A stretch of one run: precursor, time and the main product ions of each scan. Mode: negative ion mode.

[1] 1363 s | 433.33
433.3300;100

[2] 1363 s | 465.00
465.0000;100

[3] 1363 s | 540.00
540.0000;100

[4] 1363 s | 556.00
556.0000;100

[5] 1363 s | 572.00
572.0000;100

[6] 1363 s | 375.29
375.2900;100

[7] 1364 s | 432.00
432.0000;100

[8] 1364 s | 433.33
433.3300;100

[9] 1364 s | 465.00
465.0000;100

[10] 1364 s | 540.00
540.0000;100

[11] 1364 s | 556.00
556.0000;100

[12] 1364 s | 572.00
572.0000;100

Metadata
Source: Mus musculus
Acquired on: Thermo TSQ Quantiva
Material: Gallbladder
Treatment: choline-deficient high-fat diet (CDAHFD) for 8 weeks
Genotype: liver-specific TCF7L2 DNA-binding domain deletion (Hep-TCF7L2 delta DBD)
Method: bile acid analysis, targeted LC-MS
Study: The Spatial Transcriptional Activity of Hepatic TCF7L2 Regulates Zonated Metabolic Pathways that Contribute to Liver Fibrosis
